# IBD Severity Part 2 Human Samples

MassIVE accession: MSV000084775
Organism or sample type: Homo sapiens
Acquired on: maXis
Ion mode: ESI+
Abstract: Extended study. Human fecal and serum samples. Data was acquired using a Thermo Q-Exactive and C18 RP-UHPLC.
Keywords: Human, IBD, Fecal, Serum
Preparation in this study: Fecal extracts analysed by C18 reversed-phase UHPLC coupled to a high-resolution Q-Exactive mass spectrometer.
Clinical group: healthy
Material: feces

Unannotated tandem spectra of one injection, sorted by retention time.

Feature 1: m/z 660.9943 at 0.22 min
112.895 999
114.893 347
116.890 58
122.924 679
124.923 137
165.968 117
190.908 50
206.889 92
212.849 56
219.024 69
223.021 81
236.904 178
238.902 90
252.013 51
264.843 80
273.908 56
274.873 127
290.851 55
304.894 74
310.836 48
312.836 49
320.866 277
322.867 173
326.817 68
328.815 64
336.848 66
382.849 49
405.927 48
474.928 54

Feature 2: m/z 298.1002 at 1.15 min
84.074 47
84.960 54
86.099 150
110.069 52
119.036 77
120.039 66
120.078 113
127.005 123
131.003 64
136.061 999
140.918 47
145.016 206
147.014 45
154.027 63
158.929 82
163.026 124
164.091 47
165.012 50
181.039 91
213.081 54

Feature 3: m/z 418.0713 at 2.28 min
72.079 84
86.096 70
102.053 54
143.115 70
166.041 54
219.121 55
256.015 999
257.018 123
258.012 482
259.011 67
277.072 62

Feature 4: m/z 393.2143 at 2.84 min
70.063 35
84.080 153
86.096 80
103.054 44
110.072 40
120.079 86
129.100 66
133.084 37
136.075 93
180.100 37
193.078 37
197.085 37
217.143 38
227.081 34
227.862 37
237.120 62
250.096 71
315.102 42
344.157 36
393.210 999

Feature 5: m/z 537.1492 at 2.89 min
187.005 107
205.017 775
206.021 71
223.028 999
224.031 116
241.038 990
242.041 78
259.048 148
371.080 370
372.083 98
389.090 223
390.092 50

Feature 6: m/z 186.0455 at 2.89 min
56.965 222
84.081 74
84.959 70
91.055 271
93.072 172
103.053 437
107.049 951
121.064 999
132.995 151
144.992 54
149.056 57
151.008 66
156.994 78
159.010 62
163.007 73
169.015 65
172.990 63
175.007 202
177.021 76

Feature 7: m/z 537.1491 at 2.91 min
187.007 107
205.017 779
206.020 69
223.028 995
224.031 136
241.038 999
242.041 128
259.049 122
371.080 371
372.083 61
389.091 153
390.093 43

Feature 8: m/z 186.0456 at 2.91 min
77.039 225
81.033 41
91.053 264
93.070 130
103.054 440
105.044 85
107.048 877
121.023 90
121.064 999
132.995 53
156.995 107
161.027 43
169.015 57
175.006 129
181.988 57

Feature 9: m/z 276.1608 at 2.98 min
70.063 93
97.075 80
98.060 98
104.054 92
107.046 66
114.102 185
115.056 67
120.083 106
131.129 506
157.108 234
164.071 62
168.082 62
171.041 95
205.012 53
207.082 97
210.952 73
217.067 66
219.084 75
221.052 50
223.148 58
229.048 111
235.073 153
237.090 244
247.079 280
258.072 56
263.071 416
264.102 51
265.086 999
266.087 211
276.159 69

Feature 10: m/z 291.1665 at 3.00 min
72.081 336
97.075 87
98.060 365
114.102 440
115.086 60
131.128 999
157.108 653
158.112 68
173.059 57
175.042 89
189.052 60
201.054 129
207.082 97
212.105 73
217.061 62
226.101 50
234.067 92
235.073 235
236.080 85
249.094 60
250.069 48
252.076 79
253.088 65
262.141 47
263.070 350
264.073 51
265.084 88
267.101 331
268.106 57
270.117 62
277.085 225
278.057 650
279.060 183
280.068 50
289.049 57
291.164 102

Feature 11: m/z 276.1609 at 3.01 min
72.080 176
97.077 50
98.060 243
103.054 79
114.102 292
120.080 999
131.128 573
132.131 62
143.047 42
157.108 299
158.112 41
171.043 99
183.103 44
191.085 74
197.099 44
207.080 73
209.097 51
219.080 139
235.075 263
236.077 50
237.090 193
247.075 254
263.070 421
264.074 82
265.084 663
266.088 127

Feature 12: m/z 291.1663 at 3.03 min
72.081 268
84.080 71
86.034 52
86.096 132
97.076 125
98.059 396
114.103 719
115.086 86
131.128 999
137.058 51
157.107 462
173.062 84
175.039 130
180.101 88
188.102 67
195.087 52
201.055 115
207.080 97
212.105 58
233.055 61
235.075 336
236.081 130
250.066 71
252.078 114
253.080 76
262.138 108
263.068 140
264.075 129
265.086 60
267.102 188
268.104 79
268.959 54
277.086 173
278.058 790
279.061 244
291.164 118

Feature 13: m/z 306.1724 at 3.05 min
72.081 292
73.087 71
86.097 75
98.060 571
110.069 85
114.102 368
115.087 108
119.049 75
119.084 89
131.129 999
137.059 77
148.054 76
150.090 102
157.108 872
158.110 189
175.038 98
180.102 85
189.058 74
201.057 286
207.112 72
212.105 99
224.078 74
227.106 125
233.057 92
237.091 92
245.078 111
247.076 72
250.063 72
264.073 108
265.084 154
280.073 72
282.098 82
291.066 82
292.073 72
293.078 415
306.170 229

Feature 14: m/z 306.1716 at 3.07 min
72.080 160
84.079 277
86.095 258
97.075 125
98.059 739
114.102 444
115.086 160
116.073 136
120.078 193
130.087 198
131.129 999
157.107 982
162.049 265
173.127 120
175.039 141
175.073 146
176.084 105
179.065 106
201.058 197
215.085 99
217.048 157
221.056 125
233.107 98
251.067 135
264.076 160
265.088 146
275.069 107
279.099 109
282.086 117
292.075 183
293.044 98
293.079 349
294.078 164
295.094 116
297.101 124
304.167 252

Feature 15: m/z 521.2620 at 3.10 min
70.065 137
72.077 47
120.082 46
129.102 92
132.101 92
136.072 42
150.057 51
155.119 56
163.047 55
170.084 46
171.112 91
183.112 52
186.129 45
187.109 52
189.086 63
197.127 52
200.139 90
210.085 66
213.126 65
217.080 51
229.114 59
229.159 49
242.152 57
243.138 65
276.136 52
302.113 54
305.146 48
311.168 51
328.118 52
352.107 42
441.234 47
519.184 68
519.287 82
521.256 999

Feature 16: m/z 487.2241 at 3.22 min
70.065 227
86.096 109
112.085 115
113.071 162
114.051 55
120.080 89
129.100 80
131.083 132
136.079 75
155.094 330
156.076 382
173.103 863
174.105 91
215.078 45
217.104 45
223.074 135
238.095 46
238.121 62
252.154 47
253.086 116
255.101 490
256.102 110
267.101 74
285.111 47
295.096 135
296.103 78
297.114 310
299.102 63
313.105 74
315.120 115
337.070 49
341.111 60
357.172 54
469.207 93
470.203 69
487.217 999

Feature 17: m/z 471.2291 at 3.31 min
86.097 193
97.075 103
98.059 400
114.101 99
115.087 268
116.070 49
123.043 54
131.126 45
140.081 57
157.108 614
158.113 85
161.059 73
176.107 59
195.079 64
201.123 50
203.067 52
215.137 62
216.138 50
223.075 290
224.076 45
243.132 75
253.085 78
254.083 47
255.101 999
256.016 52
256.103 176
265.088 64
269.112 57
295.100 141
297.111 672
298.118 136
313.109 59
315.124 296
316.120 46
341.097 60
471.222 576

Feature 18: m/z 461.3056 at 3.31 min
70.064 184
81.036 64
84.080 999
85.081 86
86.098 141
120.079 223
121.083 78
128.072 74
129.100 100
130.086 61
134.100 62
155.094 79
158.060 74
158.081 89
173.127 108
180.102 141
204.102 70
211.101 72
219.146 92
228.134 95
229.112 87
247.061 70
256.014 533
257.019 68
258.011 439
331.191 63
332.222 604
333.221 110
346.237 115
354.155 69
397.286 219
398.289 87
415.293 471
416.296 170
443.291 112
461.300 875

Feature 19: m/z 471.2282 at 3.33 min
72.079 38
84.044 98
86.096 130
98.059 365
99.061 36
114.103 93
115.086 257
123.043 63
131.128 38
140.082 59
157.108 747
158.107 51
183.112 87
195.080 45
197.129 45
203.070 59
223.074 194
237.091 49
242.149 73
243.134 72
253.084 149
255.102 877
256.105 237
257.105 39
265.092 39
279.097 43
295.098 110
297.112 655
298.113 118
299.125 42
313.110 57
314.110 37
315.122 254
316.120 40
341.101 108
471.223 999

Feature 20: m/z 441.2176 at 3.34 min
70.065 66
86.096 65
97.076 161
98.059 409
99.062 63
110.067 64
114.101 83
115.086 85
120.080 160
135.079 46
136.075 64
144.077 50
157.107 282
167.152 64
176.104 64
180.103 51
207.078 90
223.073 118
225.091 999
226.095 175
229.153 82
253.115 49
265.087 67
266.089 47
267.101 485
268.105 121
283.098 53
285.110 352
286.113 208
292.116 47
293.083 86
297.164 56
311.090 64
424.202 57
439.278 46
441.215 686

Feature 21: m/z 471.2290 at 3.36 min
72.080 50
97.076 65
98.060 358
107.049 47
114.102 102
115.086 227
157.108 795
158.110 57
176.105 55
223.075 191
253.085 99
255.102 999
256.104 192
295.097 121
297.111 611
298.116 124
315.123 259
316.125 68
341.102 72
471.223 614

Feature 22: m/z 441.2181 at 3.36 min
70.065 204
72.080 187
84.078 125
86.096 358
97.075 238
98.060 610
114.096 110
115.087 308
116.071 147
120.080 138
129.100 154
131.049 168
140.082 137
146.095 115
155.081 103
157.109 369
158.113 107
161.095 107
187.141 140
206.097 138
215.137 113
223.072 141
225.091 999
226.094 396
229.151 255
237.090 127
267.029 114
267.102 746
283.097 162
285.114 502
286.114 301
302.136 115
311.096 162
338.133 105
382.154 174
424.190 107

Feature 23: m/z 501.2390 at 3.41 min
98.059 129
114.101 49
115.086 182
129.104 44
131.128 53
143.118 51
157.108 999
158.111 101
169.134 47
243.138 62
253.087 41
283.097 104
285.111 495
286.126 73
325.106 104
327.123 579
328.127 123
343.116 63
345.132 222
346.134 56
371.113 97
501.234 822

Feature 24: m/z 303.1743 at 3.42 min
81.058 75
84.081 46
91.054 50
96.080 91
110.096 53
119.078 42
120.081 154
121.087 168
124.075 215
132.079 51
134.094 63
135.103 45
136.075 149
136.114 44
137.059 42
138.090 170
159.065 52
171.038 44
180.102 999
181.104 109
213.074 47
233.069 52

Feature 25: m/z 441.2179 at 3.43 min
97.076 140
98.060 731
99.062 51
114.103 72
115.086 249
140.081 54
157.108 476
158.111 41
173.059 43
176.106 67
207.080 68
223.075 128
225.091 999
226.094 154
265.086 88
267.102 298
268.105 62
283.096 69
285.112 224
286.116 47
311.091 64
441.213 423

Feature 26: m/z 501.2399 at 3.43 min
72.079 83
86.095 52
97.075 60
98.060 166
114.103 263
115.085 83
116.072 73
118.068 163
131.130 128
137.059 107
157.108 999
161.058 45
179.070 71
203.070 89
219.064 44
253.086 129
283.097 76
285.113 592
286.116 200
295.097 63
309.111 127
325.107 147
327.122 892
328.123 254
329.133 41
343.117 99
345.133 336
346.133 94
355.116 126
356.119 49
371.114 135
444.202 97
486.221 83
501.235 756

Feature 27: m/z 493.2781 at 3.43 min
70.065 128
86.097 126
116.069 94
120.082 181
121.081 75
131.086 72
136.076 88
137.024 69
163.039 80
164.070 128
176.115 68
180.100 181
186.120 72
201.121 67
212.102 69
268.127 66
283.187 75
305.118 67
324.153 70
327.164 70
332.128 64
340.157 71
346.184 88
368.256 147
369.262 102
381.118 78
386.275 64
395.284 119
396.269 87
414.245 95
457.255 162
475.261 999
476.270 476
477.262 232
491.231 62
493.276 87

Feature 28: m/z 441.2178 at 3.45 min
86.096 79
97.076 267
98.060 761
99.062 73
107.047 56
114.102 122
115.087 255
120.078 43
131.048 48
140.081 110
157.107 560
158.110 43
173.058 79
176.103 57
207.079 52
223.073 178
225.090 999
226.094 121
239.107 65
265.086 129
267.101 268
268.107 42
283.096 118
285.111 262
286.115 65
311.091 53
441.213 428

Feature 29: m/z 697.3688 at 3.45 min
120.080 10
136.075 26
180.103 13
311.139 13
355.173 9
406.193 9
665.397 10
695.299 10
695.391 10
697.361 999

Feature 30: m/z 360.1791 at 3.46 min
70.065 81
84.083 70
86.096 999
120.080 198
123.042 159
124.045 80
124.076 138
132.099 86
136.077 114
147.113 74
153.059 100
166.086 72
180.099 79
195.103 64
199.183 397
200.181 75
206.932 61
219.064 108
222.117 81
227.176 170
232.097 75
245.186 490
313.107 196
320.910 73
337.152 59
341.110 64
344.143 87
357.170 80
358.211 93
